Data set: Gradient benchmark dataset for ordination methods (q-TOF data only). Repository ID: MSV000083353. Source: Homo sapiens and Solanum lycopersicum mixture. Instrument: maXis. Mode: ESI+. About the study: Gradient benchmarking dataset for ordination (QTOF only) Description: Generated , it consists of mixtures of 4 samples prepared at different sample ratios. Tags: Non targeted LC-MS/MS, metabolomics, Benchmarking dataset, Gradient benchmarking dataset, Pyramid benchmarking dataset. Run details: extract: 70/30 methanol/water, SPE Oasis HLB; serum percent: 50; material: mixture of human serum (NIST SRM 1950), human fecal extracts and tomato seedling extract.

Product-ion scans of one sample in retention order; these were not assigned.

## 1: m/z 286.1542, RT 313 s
203.0637 2
202.0589 12
201.0556 100
185.0985 1
173.0597 10
172.0491 2
171.0457 21
159.0460 5
151.0997 3
145.0659 2
144.0529 3
143.0500 21
136.0487 2
135.0454 25
116.0594 3
115.0545 16

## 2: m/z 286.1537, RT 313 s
202.0590 13
201.0557 100
174.0624 1
173.0610 9
172.0490 3
171.0453 24
159.0448 5
151.1015 3
144.0532 2
143.0502 21
136.0495 2
135.0453 25
117.0706 1
116.0580 2
115.0549 21
112.0770 1

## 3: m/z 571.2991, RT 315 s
547.2620 5
529.2405 6
501.2558 2
468.1902 2
295.0725 3
289.2300 3
287.1503 21
286.1447 100
265.1418 2
258.1347 2
242.1622 2
202.0597 7
201.0554 64
171.0452 7
153.0699 3
151.1017 3
137.0517 2
135.0485 3
124.0761 2

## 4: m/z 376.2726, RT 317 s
358.2473 11
357.2803 3
348.2677 3
343.2252 6
332.3032 5
331.2140 4
305.2959 5
304.1862 3
303.1916 20
302.1869 100
294.1919 7
293.1876 57
292.2030 97
276.1863 7
275.1741 39
274.1849 5
261.1823 3
220.1178 3
219.1135 6
218.1288 31
210.1346 9
209.1309 78
208.1470 21
191.1229 4
126.0568 5
125.0648 6
105.0746 3
95.0606 2

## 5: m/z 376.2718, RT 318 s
359.2556 4
358.2525 11
357.2767 9
303.1912 15
302.1869 100
294.1911 8
293.1869 52
292.2027 87
276.1810 6
275.1773 42
274.1894 4
260.1566 3
243.2148 5
229.1955 3
219.1197 9
218.1302 33
215.1830 3
210.1314 11
209.1303 70
208.1455 17
191.1137 4
187.1481 3
147.1196 6
133.1001 3
126.0557 7
125.0718 7
119.0877 4
107.0852 3

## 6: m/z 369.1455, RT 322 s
355.9536 3
286.1131 5
285.1136 17
270.0877 3
259.1027 2
254.0878 4
253.0858 33
238.0641 4
225.0909 8
221.0626 8
219.0653 7
213.0555 4
193.0637 4
179.0648 2
178.0598 15
177.0554 100
163.0399 2
162.0628 3
161.0608 17
151.0750 5
149.0603 7
146.0348 7
145.0297 88
137.0602 7
136.0534 7
118.0380 2
117.0345 12
107.0836 2

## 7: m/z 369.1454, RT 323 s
286.1129 2
285.1136 14
270.0888 2
254.0909 4
253.0867 24
225.0925 10
222.0658 1
221.0618 7
219.0669 6
210.0701 2
204.0433 2
193.0659 2
178.0599 10
177.0558 100
175.0766 2
163.0397 2
162.0655 2
161.0612 17
151.0771 4
150.0644 2
149.0606 12
146.0341 10
145.0292 78
137.0608 6
136.0535 7
134.0377 3
119.0486 2
117.0340 16

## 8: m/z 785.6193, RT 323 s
451.2759 7
416.2839 14
415.2794 65
392.1186 5
391.1127 27
376.2956 6
375.2856 6
369.0252 5
359.2820 10
358.2797 28
357.2802 100
340.2697 12
339.2717 19
235.1721 6
229.1551 6
195.1366 5
149.1327 7
130.0697 6
129.0993 7

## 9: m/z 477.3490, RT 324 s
475.3094 16
449.2511 4
431.2330 7
418.3121 5
417.3096 15
339.2193 6
304.2665 4
267.1482 6
189.1284 10
165.0886 8
160.0616 4
142.0774 4
141.0668 100
118.0521 4

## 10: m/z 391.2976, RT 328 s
356.2656 9
355.2630 44
337.2535 20
319.2438 10
310.2606 21
309.2571 100
245.1537 13
227.1805 17
227.1437 9
215.1803 29
213.1645 26
209.1339 8
201.1642 27
199.1485 37
187.1485 8
185.1323 11
173.1335 9
171.1185 9
161.1338 11
159.1172 19
149.1331 25
147.1182 19
145.1026 76
143.0874 8
133.1014 12
119.0873 9
109.1014 8
107.0864 13

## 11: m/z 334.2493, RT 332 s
331.2180 45
210.1159 21
173.0045 26
163.0785 27
123.0455 100
94.0395 21
89.0232 21
86.0967 69

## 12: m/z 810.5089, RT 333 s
768.3242 5
622.0239 6
439.3607 11
435.2810 5
377.2812 6
373.1192 5
372.1270 17
356.1398 5
355.1232 20
354.1169 100
343.1586 6
336.1153 5
261.1822 11
247.1801 7
205.1982 14
203.1876 10
201.1645 5
196.0973 30
196.0717 6
195.1492 5
184.0770 6
179.0931 7
178.0894 8
137.1318 5
136.0766 6
135.1151 9
117.1041 5
95.0873 11

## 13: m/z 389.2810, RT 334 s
371.2614 13
354.2574 13
353.2484 30
336.2402 11
335.2314 16
327.2617 13
326.2536 13
325.2525 100
309.2602 14
307.2427 24
265.1974 11
243.1401 19
227.1819 11
225.1638 13
215.1772 12
213.1628 24
211.1508 22
201.1600 14
199.1494 25
197.1324 23
185.1334 23
161.1316 19
159.1201 22
157.1045 19
147.1180 92
145.1027 33
135.0785 10
131.0834 13

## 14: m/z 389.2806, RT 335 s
371.2570 19
353.2515 30
335.2379 24
326.2564 20
325.2533 90
307.2426 28
251.1806 10
245.1538 10
243.1409 11
225.1651 14
213.1640 42
211.1480 29
201.1662 14
200.1521 10
199.1513 27
197.1334 21
185.1315 16
173.1346 14
171.1179 12
165.1288 10
161.1366 17
159.1175 23
157.1006 18
147.1180 100
145.1025 57
133.1025 18
119.0860 20
105.0706 11

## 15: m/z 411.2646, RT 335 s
395.2996 100
367.2200 53
269.1980 50
253.1972 68
211.1484 71
207.1662 46
183.1108 47
175.1180 84
173.1331 83
170.0710 52
145.1049 53
143.0893 44
124.0782 59
118.0441 51

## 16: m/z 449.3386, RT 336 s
449.3371 21
413.3029 19
318.2513 13
317.2495 49
306.2178 23
305.2135 100
299.2372 23
287.2033 38
282.2281 15
281.2260 28
239.1824 14
225.1634 26
211.1544 11
189.1650 53
189.1335 11
185.1326 14
177.0928 12
173.1340 14
159.1179 21
157.1037 16
147.1161 13
145.1007 15
137.0591 19
135.1193 20
123.0820 32
119.0891 12
115.0784 15
105.0715 12

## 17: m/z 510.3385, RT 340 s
493.3108 13
492.3103 70
339.2683 36
321.2601 22
262.1068 13
250.1098 13
243.2118 13
243.1750 12
237.0949 13
236.0927 100
229.1634 11
218.0836 32
215.1819 38
201.1648 36
191.1453 17
189.1639 14
177.1285 12
173.1352 18
161.1339 15
159.1174 16
149.1337 19
147.1177 28
145.1046 11
135.1173 14
121.1021 14
109.1022 13
107.0843 20
105.0708 14

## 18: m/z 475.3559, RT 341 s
472.3414 5
447.2470 4
408.3286 6
339.2264 6
283.1527 5
209.1593 5
205.1204 5
202.1392 4
201.1720 10
196.0606 5
191.1414 6
189.1546 6
187.1465 9
177.1637 5
176.1519 5
173.1376 5
171.1220 6
167.1004 6
166.0946 18
165.0932 100
149.0940 7
137.0977 6
137.0541 5
135.1123 6
133.1038 6
124.1246 4
107.0477 6
105.0703 6

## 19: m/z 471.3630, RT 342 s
407.3309 27
247.1695 8
223.1689 12
206.1634 16
205.1586 89
204.1885 9
203.1819 12
202.1695 19
201.1663 100
190.1690 11
189.1629 34
187.1485 49
177.1656 21
175.1501 22
173.1321 28
171.1170 9
163.1487 15
163.1124 20
161.1327 14
159.1181 22
147.1171 15
145.1010 15
135.1167 21
133.1029 24
121.1035 11
119.0842 10
109.1027 9
105.0711 11

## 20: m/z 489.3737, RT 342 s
472.3141 20
453.3378 12
425.3488 10
407.3295 24
219.1769 28
213.1646 13
207.1764 11
206.1650 17
205.1618 100
202.1660 19
201.1645 100
196.0614 20
189.1661 24
188.1495 12
187.1488 52
184.0731 13
177.1657 20
175.1492 16
173.1329 12
163.1139 22
162.1154 37
161.1335 17
159.1158 13
147.1185 45
145.0998 22
135.1187 18
133.1030 16
95.0881 17

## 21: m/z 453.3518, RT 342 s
407.3269 21
295.2433 7
294.2444 23
248.2344 12
217.1957 7
206.1615 15
205.1609 100
205.1266 8
204.1825 7
203.1800 21
202.1666 9
201.1647 63
189.1661 13
188.1500 9
187.1516 24
177.1658 45
175.1501 39
173.1310 18
171.1195 12
161.1333 8
159.1193 22
145.1038 17
135.1195 8
133.1029 16
131.0838 7
121.1019 13
107.0892 7
95.0873 8

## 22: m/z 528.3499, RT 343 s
493.3110 32
492.3105 70
340.2714 21
339.2676 75
321.2591 40
297.2603 20
243.1743 30
236.0938 100
231.1766 23
229.1617 31
218.0809 32
215.1797 69
211.1493 29
203.1447 26
201.1648 28
199.1503 20
187.1494 30
177.1277 24
175.1514 25
161.1342 40
159.1172 29
154.0518 32
149.1349 22
147.1172 42
136.0425 23
135.1177 38
133.1013 21
95.0873 24

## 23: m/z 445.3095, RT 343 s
428.2885 36
427.2834 100
409.2761 54
391.2680 18
331.2251 40
313.2173 21
311.2021 16
301.1785 29
283.1729 29
265.1587 30
247.1640 16
245.1540 20
241.1622 15
227.1439 46
215.1455 16
203.1448 17
193.1213 21
185.1359 21
183.1356 19
183.1181 26
181.1240 24
173.0960 27
171.1174 16
165.1294 19
165.0948 18
157.1015 22
121.0679 16
109.0662 17

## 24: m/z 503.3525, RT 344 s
501.3493 14
457.3321 14
440.3216 8
439.3213 15
411.3186 10
393.3178 7
375.3053 8
207.1363 14
205.1986 9
204.1855 22
203.1810 100
201.1673 7
199.1514 7
191.1460 25
190.1711 8
189.1662 22
189.1274 15
187.1488 17
177.1651 10
175.1491 18
173.1339 12
163.1485 12
161.1347 15
149.1332 12
147.1158 11
145.1005 10
119.0870 8
95.0871 7

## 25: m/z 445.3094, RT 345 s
428.2881 28
427.2844 100
410.2768 20
409.2749 52
391.2646 17
331.2271 34
313.2178 14
311.2039 18
301.1808 31
295.2069 12
283.1705 19
265.1608 24
245.1547 16
227.1444 29
209.1323 13
203.1454 12
185.1344 15
183.1391 12
183.1197 15
181.1237 22
173.0976 28
171.1166 13
165.1282 23
161.0973 14
145.1029 13
125.0961 13
121.0667 13
109.0659 14

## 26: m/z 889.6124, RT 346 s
447.3002 6
446.2964 28
445.2942 100
429.2864 2
428.2880 5
427.2850 21
427.2028 1
410.2694 1
409.2699 6
405.1943 1
392.2691 2
391.2625 2
332.2320 6
331.2288 29
313.2165 4
301.1834 2
295.2061 6
253.1965 2
245.1532 1
227.1429 2
203.1438 1
183.1398 2
165.1303 1
151.1098 1
109.1042 1

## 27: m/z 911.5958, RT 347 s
486.2905 8
485.2786 38
469.2854 16
468.2840 32
467.2785 100
467.2184 9
445.2857 8
439.1881 5
434.2555 6
433.2477 11
369.1718 10
331.2324 6
204.1112 5
204.0472 6

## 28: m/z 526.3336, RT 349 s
373.2730 6
356.2667 11
355.2632 36
338.2564 5
337.2536 22
327.2674 5
319.2430 8
310.2619 26
309.2583 100
259.1707 6
245.1540 7
227.1828 7
227.1448 7
215.1805 14
213.1655 12
201.1643 13
199.1492 17
185.1357 5
163.1496 5
161.1334 6
159.1169 6
154.0513 5
149.1332 12
147.1170 7
146.1051 5
145.1027 37
133.1017 6
107.0850 5

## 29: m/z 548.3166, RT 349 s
533.3046 8
532.2883 12
531.2930 34
530.2870 100
530.1873 9
513.2676 7
512.2749 19
494.0034 9
486.3713 12
452.7559 10
431.2190 17
362.1660 12
285.2558 10
241.0696 11
215.1826 9
193.1219 8
147.1193 11
86.0986 9

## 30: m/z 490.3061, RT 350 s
487.3471 5
472.3051 6
451.2438 4
450.3297 4
433.2187 6
432.2237 21
431.2173 100
387.1951 6
303.1917 3
285.2419 37
213.1610 4
203.1018 4
196.0613 17
184.0729 13
178.0472 5
176.9899 4
173.1323 3
163.1551 3
160.0385 5
157.0955 4
146.9840 18
137.1327 4
137.0580 4
135.1183 3
104.1076 28
95.0856 4
91.0545 4
86.0998 5

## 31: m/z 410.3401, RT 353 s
357.2089 4
339.2252 8
312.2009 5
251.2592 19
250.2534 100
250.2110 6
229.1414 5
193.1219 6
109.1036 11
103.0394 4
96.0807 4

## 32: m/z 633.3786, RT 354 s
472.3423 22
457.3063 25
456.2933 39
411.2563 55
275.1296 41
274.1126 35
263.1282 25
243.1507 30
203.1144 25
201.1627 23
189.1650 30
185.1360 34
183.1141 25
183.0652 46
165.0953 24
164.0430 39
159.1157 46
155.0848 25
153.0457 35
147.1216 25
145.1004 24
144.1029 100
135.1155 28
131.0898 24
130.0874 44
119.0862 28
105.0718 27
85.0289 67

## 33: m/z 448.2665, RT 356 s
403.2423 12
402.2479 31
389.2360 9
388.2334 26
342.2290 15
192.0374 7
191.1080 10
190.0181 8
161.1380 11
160.0446 8
159.1086 8
157.0926 7
151.0759 10
147.1184 8
146.0286 11
143.0867 9
135.1228 8
133.1064 7
132.0124 100
131.0858 13
131.0176 8
129.0705 16
119.0885 11
117.0716 21
116.0678 10
109.1021 9
106.0725 7
105.0739 8

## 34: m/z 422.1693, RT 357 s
405.3294 3
346.1384 2
344.1795 10
343.1646 5
342.1616 8
339.2148 1
331.2067 1
329.1475 1
328.1467 5
316.1499 2
315.1410 1
300.1103 3
285.1634 3
284.1569 22
283.1511 3
282.1416 3
271.1411 17
270.1409 100
257.1295 4
256.1253 7
255.1169 2
254.1117 2
242.1082 5
241.0985 2
228.1172 1
215.1055 1
202.0877 2
201.0844 6

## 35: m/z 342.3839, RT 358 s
202.2180 51
187.2263 29
186.2231 100
186.2010 30
147.1110 30
121.0901 40
105.0373 29

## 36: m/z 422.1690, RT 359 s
405.3204 1
345.1806 2
344.1752 10
343.1674 3
342.1605 7
328.1431 3
315.1378 1
300.1157 2
298.1712 2
285.1593 6
284.1562 21
282.1419 3
272.1505 1
271.1439 16
270.1412 100
268.1293 1
257.1336 4
256.1265 9
255.1169 2
254.1123 1
244.1226 1
243.1161 1
242.1098 7
241.1062 2
229.1083 1
201.0837 4

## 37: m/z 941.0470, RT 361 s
646.3541 5
639.3138 5
624.3583 6
622.0214 7
589.2774 5
547.2554 7
537.2689 7
500.2916 7
499.2811 7
318.9814 5
316.1571 11
311.1705 6
298.1379 11
240.1013 5
209.0919 12
189.0948 9
188.1147 10
187.1086 100
168.1022 5
168.0702 6
155.0724 7
136.0777 6
129.1006 17
110.0760 6

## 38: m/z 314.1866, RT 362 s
201.0896 4
192.1361 4
176.9217 4
162.0691 6
161.0636 21
149.0596 4
143.0890 4
138.0901 19
135.0481 13
132.0552 16
131.0500 100
129.0672 4
128.0632 4
121.1004 4
104.0607 8
103.0554 39
91.0521 4
86.0986 4

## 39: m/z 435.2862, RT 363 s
433.2594 9
383.3189 7
375.2546 50
358.2594 9
357.2389 41
334.2420 16
333.2424 100
309.1729 10
296.1528 7
295.1577 44
285.2625 7
261.1567 7
217.1957 8
201.1682 10
199.1445 8
189.1683 7
172.9486 12
170.0730 7
149.1293 9
147.1152 10
147.0459 25
121.0685 9
105.0737 11

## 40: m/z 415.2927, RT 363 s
413.2463 28
396.2389 26
358.2794 45
357.2823 67
339.2686 28
273.2158 27
269.2273 24
255.2145 36
247.1606 32
241.1943 23
221.1564 35
215.1796 34
209.1451 25
201.1639 48
191.1422 27
189.1655 30
187.1504 26
175.1484 30
173.1304 24
161.1333 100
151.0732 24
147.1192 40
135.1193 44
133.1010 40
131.0831 36
109.0981 28
95.0863 47
93.0680 32

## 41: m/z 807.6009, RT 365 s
434.2951 3
433.2923 11
417.2877 3
416.2857 26
415.2822 100
358.2829 2
357.2791 7

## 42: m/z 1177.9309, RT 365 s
786.5980 3
785.5933 6
767.5847 1
376.2920 3
375.2898 14
359.2857 3
358.2823 25
357.2792 100
340.2722 1
339.2677 6
321.2576 1
215.1804 1
195.1386 1

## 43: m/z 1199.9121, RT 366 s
809.5801 1
808.5776 5
807.5742 10
434.2959 3
433.2933 11
417.2874 3
416.2856 25
415.2818 100

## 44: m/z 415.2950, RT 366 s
413.2635 83
397.3288 21
358.2800 35
357.2785 100
355.2659 20
275.2025 22
261.1878 37
255.2179 20
247.1719 62
235.1717 22
229.1964 37
221.1533 23
215.1796 46
213.1627 18
207.1431 21
203.1804 26
201.1718 21
177.0930 23
161.1348 78
149.1328 46
148.1177 23
147.1191 59
137.0619 38
135.1195 53
133.1021 21
119.0875 58
109.1004 24
107.0839 29

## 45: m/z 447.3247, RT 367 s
430.3043 22
429.3001 76
412.2934 22
411.2897 66
333.2440 18
316.2364 25
315.2321 100
297.2221 50
279.2105 28
241.1965 13
239.1825 19
215.1446 12
209.1341 12
203.1437 15
199.1502 18
197.1332 16
191.1435 13
187.1490 55
185.1326 18
173.1347 42
171.1193 20
159.1202 23
157.1034 21
147.1160 24
145.1012 28
133.1021 35
131.0872 12
119.0878 14

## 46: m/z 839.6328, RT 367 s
819.4847 2
487.3418 8
451.1912 2
450.3196 2
449.3207 7
449.2474 2
448.3143 33
448.2581 4
447.3110 100
447.2018 2
445.2040 4
431.3036 2
430.3007 5
429.2978 15
412.2925 3
411.2914 9
378.2711 2
377.2607 11
355.2656 2
334.2421 2
333.2379 9
316.2344 4
315.2321 14
311.2593 2
297.2217 6
183.1403 2
135.1142 2
115.0743 3

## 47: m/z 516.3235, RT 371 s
497.3218 2
477.3133 5
459.2334 3
458.2365 27
457.2320 100
457.1660 5
449.2081 2
413.2076 8
402.6895 2
323.1878 2
312.2653 6
311.2596 23
311.1792 2
269.9617 2
240.1084 2
237.2200 2
221.0205 2
216.9790 3
184.0726 22
146.9836 27
141.0481 2
105.1110 7
104.1075 37
86.0955 4

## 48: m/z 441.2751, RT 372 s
375.2292 3
373.2285 5
355.2135 2
339.2152 2
311.2097 2
300.2663 4
299.2578 28
296.0529 3
268.2666 2
229.0491 6
211.0341 3
205.1232 2
177.1686 2
173.0228 4
156.0098 4
155.0104 100
154.9704 3
149.0982 5
126.0590 2
107.0872 3
98.9843 54

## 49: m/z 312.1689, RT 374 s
312.1646 2
310.2251 2
299.0618 2
228.0726 3
227.0748 34
227.0267 5
225.0453 15
200.0735 2
199.0769 23
198.0625 6
197.0600 32
185.0525 2
171.0799 2
170.0701 13
169.0668 100
164.1088 5
161.0610 3
159.0440 4
151.1022 2
142.0750 12
141.0714 82
138.0916 6
132.0589 2
131.0494 14
115.0542 3
112.0766 5
104.0571 2
103.0544 4

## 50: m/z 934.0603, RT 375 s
826.4241 11
685.3401 10
684.3339 22
614.3069 14
613.3033 31
502.2133 14
501.2154 17
500.2154 59
499.2806 13
483.3069 10
473.2347 15
472.2323 17
455.1933 10
387.1342 33
359.2327 12
359.1379 11
341.2211 12
316.1608 10
313.1891 9
290.0826 36
242.1907 10
203.1391 15
187.1072 100
176.0389 10
171.1111 17
129.1025 22
104.1093 11
102.0561 10

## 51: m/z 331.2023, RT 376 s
286.1902 12
285.1848 46
271.1703 6
268.1805 7
267.1746 33
244.1435 7
243.1387 31
242.1312 7
229.1227 22
226.1315 8
225.1284 31
217.1230 12
216.1114 23
215.1068 100
211.1146 8
205.1237 10
203.1069 12
200.0823 5
199.1115 7
197.0968 27
191.1071 29
187.0771 11
185.0957 6
183.0811 9
173.0609 25
169.1029 5
165.0905 6
149.0613 7
